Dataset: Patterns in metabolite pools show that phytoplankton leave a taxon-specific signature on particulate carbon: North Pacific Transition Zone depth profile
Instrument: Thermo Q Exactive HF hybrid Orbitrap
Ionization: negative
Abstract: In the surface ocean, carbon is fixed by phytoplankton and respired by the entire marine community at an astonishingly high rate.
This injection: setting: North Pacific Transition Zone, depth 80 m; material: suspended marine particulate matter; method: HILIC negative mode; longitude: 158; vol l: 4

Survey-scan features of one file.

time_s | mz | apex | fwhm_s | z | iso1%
967 | 118.040 | 1.9e5 | 14 | - | -
967 | 98.024 | 1.9e5 | 29 | - | -
967 | 130.040 | 1.9e5 | 9 | - | -
967 | 107.024 | 1.7e5 | 5 | - | -
967 | 186.078 | 1.2e5 | 5 | - | -
968 | 92.024 | 3.1e5 | 7 | - | -
968 | 150.067 | 2.0e5 | 9 | - | -
968 | 216.830 | 1.3e5 | 9 | - | -
968 | 217.898 | 9.0e4 | 5 | - | -
968 | 114.019 | 8.7e4 | 9 | - | -
969 | 74.024 | 9.2e4 | 7 | - | -
970 | 254.919 | 1.3e5 | 32 | - | -
970 | 100.985 | 1.2e5 | 42 | - | -
970 | 64.000 | 1.1e5 | 5 | - | -
970 | 116.906 | 1.6e5 | 60 | - | -
970 | 61.005 | 1.3e5 | 7 | - | -
971 | 227.525 | 2.2e5 | 9 | - | -
971 | 156.000 | 1.4e5 | 46 | - | -
973 | 61.027 | 3.4e5 | 21 | - | -
973 | 61.018 | 3.4e5 | 6 | - | -
973 | 61.036 | 2.7e5 | 33 | - | -
977 | 206.952 | 9.8e4 | 7 | - | -
978 | 104.985 | 1.5e5 | 7 | - | -
978 | 129.055 | 1.5e5 | 63 | - | -
978 | 110.925 | 1.4e5 | 14 | - | -
978 | 120.954 | 1.1e5 | 19 | - | -
978 | 217.898 | 9.9e4 | 11 | - | -
980 | 101.035 | 1.3e5 | 61 | - | -
981 | 124.051 | 1.6e5 | 13 | - | -
981 | 152.947 | 1.5e5 | 37 | - | -
981 | 171.139 | 9.3e4 | 19 | - | -
982 | 129.091 | 1.5e5 | 92 | - | -
982 | 184.007 | 9.3e4 | 18 | - | -
983 | 117.928 | 1.5e5 | 43 | - | -
983 | 240.871 | 1.4e5 | 5 | - | -
984 | 122.035 | 3.8e5 | 5 | - | -
984 | 136.051 | 3.7e5 | 4 | - | -
984 | 134.035 | 3.3e5 | 12 | - | -
984 | 107.024 | 2.6e5 | 11 | - | -
984 | 82.029 | 2.4e5 | 13 | - | -
984 | 131.036 | 2.2e5 | 6 | - | -
984 | 150.067 | 2.1e5 | 13 | - | -
984 | 111.055 | 1.9e5 | 15 | - | -
984 | 171.067 | 1.9e5 | 8 | - | -
984 | 157.051 | 1.5e5 | 9 | - | -
984 | 159.067 | 1.4e5 | 5 | - | -
984 | 110.035 | 1.3e5 | 7 | - | -
985 | 252.922 | 2.7e5 | 110 | - | -
986 | 226.054 | 1.4e5 | 90 | - | -
987 | 138.019 | 8.7e4 | 13 | - | -
988 | 227.521 | 1.9e5 | 9 | - | -
988 | 134.894 | 1.6e5 | 37 | - | -
989 | 61.003 | 2.9e5 | 8 | - | -
989 | 112.998 | 1.0e5 | 10 | - | -
989 | 103.988 | 1.2e5 | 41 | - | -
989 | 120.954 | 1.0e5 | 7 | - | -
989 | 254.919 | 9.5e4 | 7 | - | -
990 | 79.956 | 1.3e5 | 13 | - | -
991 | 60.974 | 2.0e5 | 14 | - | -
993 | 105.045 | 1.7e5 | 19 | - | -
993 | 99.925 | 1.2e5 | 8 | - | -
993 | 157.051 | 1.1e5 | 8 | - | -
993 | 107.044 | 1.1e5 | 7 | - | -
994 | 65.013 | 1.3e5 | 7 | - | -
995 | 159.067 | 1.3e5 | 5 | - | -
996 | 110.035 | 1.1e5 | 7 | - | -
997 | 61.027 | 2.9e5 | 22 | - | -
997 | 82.029 | 2.5e5 | 20 | - | -
997 | 61.010 | 1.6e5 | 6 | - | -
997 | 268.072 | 1.0e5 | 6 | - | -
998 | 210.908 | 1.1e5 | 18 | - | -
998 | 74.024 | 1.0e5 | 5 | - | -
998 | 111.019 | 9.4e4 | 6 | - | -
999 | 206.952 | 1.2e5 | 11 | - | -
1000 | 227.524 | 2.1e5 | 17 | - | -
1000 | 120.954 | 1.2e5 | 18 | - | -
1000 | 133.051 | 1.1e5 | 6 | - | -
1002 | 82.040 | 2.3e5 | 10 | - | -
1002 | 150.067 | 1.9e5 | 22 | - | -
1002 | 88.987 | 1.1e5 | 8 | - | -
1004 | 97.972 | 1.6e5 | 20 | - | -
1005 | 60.967 | 3.9e5 | 9 | - | -
1006 | 61.036 | 2.8e5 | 24 | - | -
1006 | 61.009 | 1.6e5 | 33 | - | -
1006 | 60.976 | 1.3e5 | 10 | - | -
1007 | 60.957 | 3.5e5 | 58 | - | -
1007 | 158.008 | 1.4e5 | 53 | - | -
1008 | 138.019 | 7.8e4 | 7 | - | -
1008 | 65.013 | 3.7e5 | 11 | - | -
1009 | 122.035 | 2.6e5 | 12 | - | -
1009 | 163.062 | 2.5e5 | 13 | - | -
1009 | 61.010 | 2.2e5 | 21 | - | -
1009 | 171.067 | 2.2e5 | 9 | - | -
1009 | 121.051 | 1.7e5 | 24 | - | -
1009 | 107.024 | 1.6e5 | 22 | - | -
1009 | 125.035 | 1.4e5 | 9 | - | -
1010 | 61.027 | 3.4e5 | 37 | - | -
1010 | 171.139 | 1.1e5 | 20 | - | -
1014 | 60.978 | 2.1e5 | 11 | - | -
1015 | 116.934 | 3.9e5 | 53 | - | -
1018 | 60.974 | 1.6e5 | 33 | - | -
1018 | 112.998 | 9.8e4 | 19 | - | -
1019 | 74.024 | 1.2e5 | 22 | - | -
1021 | 227.521 | 2.1e5 | 15 | - | -
1021 | 91.039 | 1.2e5 | 10 | - | -
1021 | 206.952 | 1.2e5 | 28 | - | -
1021 | 216.831 | 1.1e5 | 14 | - | -
1023 | 117.018 | 1.0e5 | 20 | - | -
1024 | 60.979 | 2.1e5 | 5 | - | -
1024 | 154.906 | 1.4e5 | 19 | - | -
1024 | 103.988 | 1.1e5 | 9 | - | -
1025 | 129.091 | 1.3e5 | 5 | - | -
1026 | 184.007 | 1.1e5 | 8 | - | -
1027 | 133.051 | 1.3e5 | 30 | - | -
1028 | 61.004 | 2.7e5 | 20 | - | -
1030 | 132.867 | 1.8e5 | 16 | - | -
1030 | 162.067 | 1.1e5 | 8 | - | -
1031 | 124.051 | 1.9e5 | 25 | - | -
1031 | 82.040 | 1.6e5 | 18 | - | -
1031 | 110.035 | 1.6e5 | 31 | - | -
1031 | 116.906 | 1.2e5 | 9 | - | -
1031 | 216.830 | 1.0e5 | 10 | - | -
1031 | 213.073 | 1.0e5 | 8 | - | -
1032 | 92.024 | 3.9e5 | 5 | - | -
1032 | 150.067 | 2.9e5 | 9 | - | -
1032 | 120.056 | 2.8e5 | 27 | - | -
1032 | 86.024 | 2.4e5 | 25 | - | -
1032 | 107.024 | 2.3e5 | 9 | - | -
1032 | 93.008 | 1.8e5 | 11 | - | -
1032 | 125.035 | 1.7e5 | 9 | - | -
1032 | 152.947 | 1.4e5 | 31 | - | -
1032 | 108.019 | 1.3e5 | 13 | - | -
1032 | 97.040 | 1.2e5 | 5 | - | -
1032 | 147.067 | 1.1e5 | 19 | - | -
1032 | 146.072 | 9.2e4 | 6 | - | -
1034 | 159.067 | 1.8e5 | 21 | - | -
1034 | 104.985 | 1.5e5 | 34 | - | -
1034 | 118.903 | 8.8e4 | 7 | - | -
1035 | 97.972 | 1.9e5 | 13 | - | -
1036 | 60.947 | 3.5e5 | 32 | - | -
1037 | 156.000 | 1.6e5 | 37 | - | -
1038 | 112.985 | 1.3e5 | 58 | - | -
1040 | 101.035 | 1.4e5 | 20 | - | -
1040 | 268.071 | 1.1e5 | 13 | - | -
1043 | 117.018 | 1.6e5 | 18 | - | -
1043 | 121.040 | 9.4e4 | 8 | - | -
1044 | 213.073 | 8.8e4 | 12 | - | -
1045 | 348.870 | 2.9e5 | 42 | - | -
1045 | 157.051 | 1.9e5 | 15 | - | -
1045 | 175.062 | 1.7e5 | 6 | - | -
1045 | 186.078 | 1.5e5 | 5 | - | -
1045 | 108.019 | 1.4e5 | 9 | - | -
1045 | 162.066 | 1.2e5 | 12 | - | -
1046 | 187.062 | 9.3e4 | 5 | - | -
1047 | 60.978 | 1.5e5 | 15 | - | -
1047 | 135.982 | 1.5e5 | 73 | - | -
1048 | 212.835 | 2.6e5 | 14 | - | -
1048 | 100.039 | 1.0e5 | 20 | - | -
1049 | 118.903 | 1.2e5 | 23 | - | -
1049 | 98.973 | 9.2e4 | 13 | - | -
1049 | 184.007 | 8.8e4 | 11 | - | -
1051 | 74.024 | 1.3e5 | 8 | - | -
1051 | 93.960 | 1.2e5 | 10 | - | -
1051 | 114.019 | 1.2e5 | 13 | - | -
1053 | 112.998 | 1.4e5 | 23 | - | -
1053 | 111.019 | 1.1e5 | 10 | - | -
1054 | 61.009 | 1.9e5 | 47 | - | -
1054 | 171.139 | 1.4e5 | 21 | - | -
1054 | 158.008 | 1.2e5 | 29 | - | -
1054 | 129.091 | 1.2e5 | 38 | - | -
1056 | 152.917 | 1.5e5 | 23 | - | -
1056 | 103.988 | 1.5e5 | 25 | - | -
1057 | 175.062 | 1.4e5 | 7 | - | -
1057 | 196.928 | 1.2e5 | 22 | - | -
1057 | 116.906 | 1.1e5 | 27 | - | -
1058 | 134.864 | 1.1e5 | 19 | - | -
1059 | 60.979 | 1.9e5 | 21 | - | -
1059 | 97.972 | 1.4e5 | 4 | - | -
1060 | 130.040 | 2.5e5 | 7 | - | -
1060 | 107.043 | 2.0e5 | 23 | - | -
1060 | 60.974 | 1.6e5 | 13 | - | -
1060 | 195.931 | 9.4e4 | 21 | - | -
1062 | 61.003 | 3.5e5 | 10 | - | -
1062 | 65.013 | 1.6e5 | 6 | - | -
1062 | 82.040 | 1.5e5 | 13 | - | -
1062 | 111.055 | 1.1e5 | 5 | - | -
1063 | 156.000 | 1.3e5 | 45 | - | -
1064 | 152.947 | 1.2e5 | 9 | - | -
1065 | 227.521 | 2.2e5 | 41 | - | -
1065 | 213.073 | 1.2e5 | 6 | - | -
1066 | 61.004 | 1.9e5 | 5 | - | -
1066 | 64.000 | 1.8e5 | 14 | - | -
1066 | 118.040 | 3.2e5 | 14 | - | -
1067 | 99.925 | 3.5e5 | 10 | - | -
1067 | 117.928 | 2.9e5 | 14 | - | -
1067 | 134.894 | 1.9e5 | 12 | - | -
1068 | 209.009 | 3.0e5 | 10 | - | -
1068 | 143.915 | 2.6e5 | 14 | - | -
1068 | 129.055 | 1.6e5 | 62 | - | -
1068 | 165.019 | 1.4e5 | 6 | - | -
